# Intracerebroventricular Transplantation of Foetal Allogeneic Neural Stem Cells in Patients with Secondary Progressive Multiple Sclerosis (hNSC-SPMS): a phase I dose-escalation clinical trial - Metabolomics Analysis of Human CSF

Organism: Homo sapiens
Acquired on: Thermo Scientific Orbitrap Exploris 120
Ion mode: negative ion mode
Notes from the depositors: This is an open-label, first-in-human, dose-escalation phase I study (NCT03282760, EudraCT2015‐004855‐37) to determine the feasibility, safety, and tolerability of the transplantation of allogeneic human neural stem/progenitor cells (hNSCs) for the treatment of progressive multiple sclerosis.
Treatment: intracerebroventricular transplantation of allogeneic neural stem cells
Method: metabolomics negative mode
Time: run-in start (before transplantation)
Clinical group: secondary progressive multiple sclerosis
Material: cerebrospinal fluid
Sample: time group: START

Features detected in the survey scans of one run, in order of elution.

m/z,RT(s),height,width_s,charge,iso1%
189.0074,81,3.2e5,33,-,-
203.0295,81,1.5e5,35,-,-
161.0126,81,6.5e4,27,-,-
117.0044,81,6.5e4,25,-,-
236.9923,82,2.6e5,30,-,-
329.0216,82,7.1e4,33,1,31
202.0264,82,7.7e5,35,-,-
74.0248,82,1.9e5,1,-,-
96.9601,82,1.8e5,3,-,-
144.9993,83,9.5e4,32,-,-
172.9942,83,3.1e5,2,-,-
343.0371,83,1.1e5,32,-,-
287.0110,84,9.9e4,31,-,-
222.9767,84,1.0e5,33,-,-
204.0264,84,7.0e4,34,-,-
114.9341,86,1.2e5,36,-,-
98.0248,86,2.0e5,11,-,-
124.0404,87,6.6e4,43,-,-
96.9601,87,1.7e5,6,-,-
188.0133,87,1.3e5,35,-,-
74.0248,88,1.9e5,7,-,-
66.0098,88,9.1e4,77,-,-
75.0088,90,1.9e5,24,-,-
91.0221,91,1.1e5,11,-,-
94.9806,93,8.9e4,11,-,-
172.9915,96,8.5e4,4,-,-
174.9924,98,1.5e5,50,-,-
115.0514,98,1.1e5,26,-,-
163.8404,98,1.0e5,7,-,-
165.8374,98,9.6e4,26,-,-
91.0221,99,9.6e4,2,-,-
74.0248,99,1.9e5,12,-,-
115.0401,99,1.1e5,12,-,-
170.8333,99,7.1e4,30,-,-
202.9874,100,4.0e5,12,-,-
75.0088,100,2.2e5,10,-,-
98.0248,100,1.8e5,12,-,-
91.0221,101,9.8e4,2,-,-
91.0221,102,8.9e4,2,-,-
316.9790,103,9.0e4,11,-,-
98.0248,103,1.7e5,11,-,-
91.0221,104,9.9e4,2,-,-
269.0130,104,3.2e5,10,-,-
74.0248,104,1.9e5,12,-,-
283.0287,105,5.1e5,9,1,11
351.0160,105,8.6e4,7,-,-
199.0071,105,7.0e4,1,-,-
134.0473,105,2.3e5,1,-,-
172.9942,105,4.1e5,25,1,13
188.9718,105,1.3e5,10,-,-
254.9973,105,1.2e5,10,1,11
202.0289,105,3.5e5,35,-,-
221.9580,105,2.8e5,42,1,7
277.0598,105,9.3e4,1,-,-
359.0148,105,8.7e4,10,-,-
163.0252,105,7.1e4,1,-,-
236.9713,106,6.6e5,48,-,-
236.9768,106,1.3e5,45,-,-
299.0064,106,1.3e5,8,-,-
247.1188,106,1.2e5,1,-,-
317.9769,106,1.2e5,11,-,-
241.0830,106,1.0e5,1,-,-
106.0411,106,7.4e4,4,-,-
284.9907,106,7.3e4,7,-,-
176.9703,106,6.7e4,18,-,-
202.9874,106,6.2e5,9,-,-
151.0432,106,1.6e5,2,-,-
91.0221,106,1.3e5,5,-,-
344.9990,106,7.5e4,8,-,-
220.9602,107,1.8e5,44,-,-
271.0701,107,1.3e5,1,-,-
345.0942,107,9.3e4,1,-,-
85.0295,107,1.8e5,1,-,-
126.9051,107,1.7e5,12,-,-
93.0207,107,1.2e5,24,-,-
177.9682,107,3.4e5,44,-,-
158.9391,107,1.4e5,11,-,-
163.8404,107,1.1e5,3,-,-
238.9688,107,9.9e4,43,-,-
222.9557,107,7.6e4,16,-,-
303.9611,107,7.4e4,11,-,-
157.0871,107,3.9e5,2,1,8
261.1344,107,2.2e5,1,-,-
174.9547,107,1.4e5,43,-,-
213.9638,107,1.3e5,1,-,-
165.8374,107,1.2e5,3,-,-
151.0401,107,8.8e4,1,-,-
100.9337,107,8.2e4,6,-,-
212.0484,108,2.6e5,1,-,-
207.0122,108,1.7e5,1,-,-
227.0409,108,1.2e5,1,-,-
171.0483,108,1.0e5,2,-,-
188.0107,108,3.5e5,34,-,-
221.1214,108,3.5e5,1,-,-
178.0669,108,2.5e5,1,-,-
149.0096,108,2.0e5,1,-,-
168.0197,108,1.6e5,1,-,-
213.0256,108,1.6e5,1,-,-
191.0563,108,7.1e4,3,-,-
311.6659,108,9.4e5,1,2,35
168.9894,108,8.9e5,1,1,3
159.1027,108,4.9e5,1,-,-
212.9792,108,4.5e5,1,-,-
215.1289,108,2.8e5,1,-,-
186.0561,108,2.3e5,1,-,-
169.0870,108,1.3e5,3,-,-
403.1975,108,6.5e4,1,-,-
183.1027,108,4.2e5,1,-,-
185.0748,108,2.8e5,1,-,-
165.0557,108,1.7e5,1,-,-
287.1500,108,1.2e5,1,-,-
221.0820,109,1.0e6,1,-,-
214.1449,109,3.6e5,1,-,-
162.0197,109,2.8e5,1,-,-
192.0826,109,2.5e5,1,-,-
275.1500,109,7.5e4,1,-,-
417.2131,109,1.7e5,1,-,-
239.1288,109,1.1e5,1,-,-
269.1397,109,8.9e4,3,-,-
213.1132,109,8.6e4,2,-,-
244.9854,109,8.4e4,1,-,-
236.0962,109,5.7e5,1,-,-
301.1657,109,3.9e5,1,-,-
245.1394,109,2.7e5,1,-,-
205.0721,109,1.4e5,1,-,-
227.1289,109,1.2e5,4,-,-
263.0597,109,1.1e5,4,-,-
257.1394,109,9.1e4,6,-,-
225.0076,110,1.2e6,1,-,-
253.1445,110,7.3e5,1,1,16
148.0404,110,6.4e5,1,-,-
241.0727,110,6.3e5,1,2,30
229.1446,110,4.5e5,1,-,-
149.0608,110,3.7e5,1,-,-
115.0765,110,3.6e5,2,-,-
173.1183,110,3.1e5,2,-,-
359.1711,110,1.8e5,1,-,-
226.0072,110,1.7e5,1,-,-
243.1238,110,9.1e4,5,-,-
431.2286,110,6.9e5,1,-,-
497.1674,110,4.5e5,1,-,-
249.0779,110,4.1e5,1,-,-
519.1493,110,1.1e5,1,-,-
289.1658,110,1.0e5,1,-,-
197.1183,110,8.0e4,5,-,-
122.0248,110,7.4e4,22,-,-
228.1605,110,7.8e5,1,-,-
255.0878,110,5.7e5,1,2,24
180.0561,110,3.1e5,1,-,-
162.0456,110,2.9e5,1,-,-
163.0252,110,2.2e5,1,-,-
225.1132,110,1.7e5,2,-,-
241.1445,110,1.6e5,4,-,-
215.0330,110,1.4e5,2,-,-
207.1027,110,1.0e5,2,-,-
315.1814,110,1.5e6,2,1,15
185.0819,110,1.2e5,4,-,-
303.1449,110,1.1e5,1,-,-
207.0512,110,9.5e4,2,-,-
235.1008,110,8.4e4,4,-,-
175.0796,111,2.0e5,4,-,-
157.0690,111,1.4e5,3,-,-
219.0878,111,1.1e5,2,-,-
209.0820,111,9.8e4,2,-,-
375.2753,111,7.4e4,10,-,-
259.1551,111,6.6e4,4,-,-
167.0201,111,1.1e6,1,-,-
285.1343,111,8.5e5,2,1,15
228.0408,111,4.5e5,1,-,-
214.0252,111,1.9e5,1,-,-
94.9806,111,1.3e5,2,-,-
237.0441,111,1.0e5,2,-,-
223.1006,111,7.0e4,4,-,-
257.1759,111,6.7e4,4,-,-
243.1601,111,1.3e6,1,1,12
162.0561,111,1.6e5,1,-,-
211.0612,111,1.5e5,1,-,-
331.1400,111,6.8e4,4,-,-
225.0076,111,3.2e5,1,-,-
249.1529,111,1.6e5,1,-,-
93.0014,111,1.0e5,4,-,-
255.1602,111,9.2e4,2,-,-
211.1340,111,8.7e4,2,-,-
381.0475,111,7.7e4,4,-,-
225.1244,111,7.4e4,1,-,-
303.1814,111,7.3e4,2,-,-
300.0435,112,2.9e5,4,1,14
353.0316,112,2.3e5,4,-,-
201.1133,112,1.8e5,1,-,-
321.0684,112,1.1e5,6,-,-
267.1602,112,1.1e5,2,-,-
356.0163,112,1.0e5,6,-,-
355.0286,112,9.6e4,4,-,-
222.0666,112,8.5e4,6,-,-
377.0759,112,8.5e4,4,-,-
177.0952,112,8.1e4,4,-,-
185.1183,112,9.0e5,1,1,12
175.0616,112,5.3e5,1,-,-
507.1216,112,1.9e5,15,-,-
377.0217,112,1.8e5,5,-,-
136.8632,112,9.6e4,2,-,-
357.0139,112,8.0e4,6,-,-
389.0555,112,7.6e4,2,-,-
363.0604,112,6.8e4,3,-,-
447.1344,112,1.5e6,1,-,-
87.0088,112,1.9e5,21,-,-
297.1343,112,1.1e5,2,-,-
357.1556,112,1.1e5,2,-,-
355.0185,112,8.9e4,6,-,-
291.1450,112,7.7e4,2,-,-
641.0906,112,7.4e4,8,-,-
271.1187,112,6.6e4,5,-,-
221.0671,112,8.2e5,6,-,-
201.1496,112,3.2e5,2,-,-
302.0733,112,2.9e5,6,-,-
276.0578,112,2.7e5,6,-,-
245.0931,112,7.9e4,1,-,-
329.1094,112,6.7e4,5,-,-
300.0983,113,7.3e5,6,1,27
286.0826,113,5.3e5,6,1,20
339.0028,113,4.3e5,5,-,-
276.0538,113,3.7e5,6,-,-
149.0096,113,3.0e5,1,-,-
160.9355,113,2.2e5,12,-,-
182.0354,113,1.6e5,1,-,-
121.0295,113,3.3e5,6,-,-
114.9341,113,2.9e5,18,-,-
91.0220,113,2.0e5,2,-,-
345.0499,113,1.8e5,9,-,-
315.1368,113,1.8e5,1,-,-
310.1636,113,1.7e5,1,-,-
482.2613,113,1.2e5,1,-,-
324.1793,113,1.2e5,1,-,-
367.0316,113,8.2e4,4,-,-
283.1550,113,7.6e4,3,-,-
264.1581,113,7.1e4,1,-,-
129.0921,113,7.5e5,1,-,-
443.1415,113,5.7e5,5,-,-
327.1636,113,1.3e5,1,-,-
237.1167,113,1.1e5,1,-,-
508.1220,113,7.3e4,13,-,-
245.1213,113,6.6e4,1,-,-
307.1039,114,1.5e6,1,-,-
207.1058,114,9.4e5,4,-,-
225.0076,114,6.9e5,1,-,-
297.0751,114,6.2e5,1,-,-
253.1445,114,3.4e5,1,-,-
262.0979,114,3.1e5,1,-,-
194.9058,114,2.4e5,6,-,-
321.0808,114,2.2e5,6,-,-
267.0725,114,2.0e5,6,-,-
278.0508,114,1.5e5,6,-,-
279.0481,114,1.4e5,5,-,-
141.0921,114,1.3e5,2,-,-
322.1186,114,1.3e5,1,-,-
323.1165,114,1.2e5,2,-,-
223.0202,114,1.0e5,5,-,-
209.1547,114,8.7e4,1,-,-
387.2023,114,6.9e4,4,-,-
103.0401,114,4.1e5,15,-,-
225.1496,114,3.4e5,1,-,-
241.0813,114,2.9e5,6,-,-
462.1157,114,2.1e5,18,-,-
115.0401,114,1.6e5,23,-,-
281.0882,114,1.2e5,5,-,-
338.0602,114,1.2e5,5,-,-
587.3075,114,1.1e5,2,-,-
445.1380,114,9.0e4,5,-,-
118.0299,114,8.5e4,1,-,-
82.9542,114,8.0e4,6,-,-
227.1653,114,7.0e4,4,-,-
151.0401,114,1.4e6,1,-,-
243.1602,114,2.9e5,2,-,-
199.1340,114,2.3e5,6,-,-
136.0166,114,1.9e5,1,-,-
233.0462,114,7.6e4,2,-,-
182.9886,115,4.2e5,1,-,-
92.9280,115,1.3e5,11,-,-
174.8871,115,8.8e4,5,-,-
263.1321,115,7.5e4,2,-,-
159.9392,115,7.2e4,19,-,-
301.0601,115,6.1e5,2,-,-
461.1161,115,5.9e5,19,-,-
288.0438,115,3.6e5,2,-,-
135.0452,115,2.8e5,3,-,-
289.0413,115,2.4e5,2,-,-
521.1372,115,2.4e5,19,-,-
302.0049,115,1.9e5,2,-,-
116.9725,115,1.2e5,6,-,-
283.1374,115,1.2e5,1,-,-
317.0370,115,1.1e5,2,-,-
305.1607,115,9.9e4,4,-,-
122.0247,115,6.9e4,3,-,-
127.0013,115,1.5e6,15,-,-
279.0126,115,1.0e6,1,-,-
301.0057,115,7.7e5,1,-,-
305.0315,115,5.3e5,1,-,-
78.9189,115,4.4e5,72,-,-
373.0451,115,3.7e5,1,-,-
278.0152,115,3.5e5,1,-,-
102.9568,115,1.8e5,10,-,-
280.0120,115,1.6e5,2,-,-
375.0245,115,1.4e5,2,-,-
281.0096,115,1.0e5,2,-,-
366.2204,115,8.5e4,4,-,-
283.1039,116,4.0e5,11,-,-
228.9905,116,1.0e5,8,-,-
359.1870,116,9.3e4,3,-,-
222.0702,116,7.7e4,2,-,-
146.0347,116,7.7e4,10,-,-
256.8464,116,7.2e4,6,-,-
150.0092,116,1.4e6,1,-,-
212.0460,116,6.3e5,1,-,-
353.0136,116,4.6e5,2,1,21
91.0221,116,4.1e5,2,-,-
235.1191,116,3.2e5,1,-,-
309.1380,116,3.1e5,1,-,-
74.9908,116,2.8e5,1,-,-
142.0203,116,2.4e5,16,-,-
300.0301,116,2.3e5,2,-,-
253.0933,116,1.8e5,10,-,-
309.1532,116,1.6e5,2,-,-
329.1970,116,1.5e5,3,-,-
281.9795,116,1.4e5,1,-,-
380.0327,116,1.4e5,1,-,-
119.9470,116,1.4e5,8,-,-
169.0869,116,1.1e5,2,-,-
124.0404,116,7.9e4,26,-,-
523.1343,116,7.4e4,11,-,-
147.0187,116,6.5e4,2,-,-
297.0751,116,1.1e6,1,-,-
262.0979,116,8.8e5,1,-,-
237.0620,116,4.9e5,1,-,-
146.9660,116,1.8e5,3,-,-
171.8313,116,1.4e5,1,-,-
94.9251,116,1.1e5,2,-,-
315.1450,116,1.1e5,3,-,-
104.9539,116,9.5e4,5,-,-
254.8723,116,7.2e4,5,-,-
177.0407,117,1.8e5,1,-,-
313.1145,117,1.7e5,10,-,-
303.0025,117,1.5e5,3,-,-
193.0870,117,1.4e5,2,-,-
358.9933,117,1.2e5,2,-,-
305.0315,117,1.4e6,1,-,-
279.0126,117,1.0e6,1,-,-
300.0256,117,8.1e5,2,-,-
291.0158,117,8.1e5,2,-,-
226.0072,117,6.8e5,1,-,-
301.0232,117,5.6e5,2,-,-
181.0358,117,5.6e5,1,-,-
447.0640,117,5.2e5,1,-,-
359.0655,117,4.3e5,8,-,-
144.0455,117,4.2e5,2,-,-
227.0412,117,4.1e5,2,-,-
601.3228,117,3.9e5,2,1,28
138.0197,117,2.7e5,1,-,-
167.8365,117,2.3e5,1,-,-
167.0201,117,1.6e5,3,-,-
467.1237,117,1.6e5,2,-,-
375.1661,117,1.4e5,2,-,-
365.1403,117,1.3e5,1,-,-
238.1018,117,1.2e5,8,-,-
205.0869,117,9.2e4,1,-,-
269.2123,117,8.6e4,14,-,-
181.0870,117,7.0e4,4,-,-
143.1078,117,9.8e5,1,-,-
168.0302,117,5.5e5,1,-,-
259.0827,117,1.8e5,1,-,-
271.1550,117,1.6e5,2,-,-
295.0860,117,1.4e5,11,-,-
74.9901,117,1.3e5,2,-,-
335.0212,117,1.1e5,5,-,-
99.0452,117,7.9e4,9,-,-
155.1079,117,6.9e4,2,-,-
155.0018,117,1.5e5,13,-,-
113.0244,117,1.0e5,6,-,-
209.0043,117,6.5e4,10,-,-
207.1058,118,1.1e6,7,-,-
182.9886,118,1.6e5,1,-,-
273.0751,118,1.3e5,7,-,-
401.2180,118,8.3e4,4,-,-
718.0267,118,6.7e4,2,-,-
163.9415,118,6.5e4,3,-,-
323.1687,118,1.3e5,2,-,-
238.0979,118,1.2e5,9,-,-
89.9411,118,7.6e4,8,-,-
165.0921,118,7.0e4,2,-,-
301.0601,118,1.2e6,1,-,-
237.0984,118,1.1e6,10,-,-
379.1561,118,3.6e5,1,-,-
150.9888,118,2.8e5,1,-,-
226.9869,118,2.5e5,1,-,-
235.0647,118,1.9e5,1,-,-
302.0594,118,1.4e5,2,-,-
329.2333,118,1.1e5,2,-,-
130.9312,118,9.5e4,6,-,-
155.0714,118,8.7e4,8,-,-
371.1243,118,8.5e4,1,-,-
163.0401,118,8.3e4,11,-,-
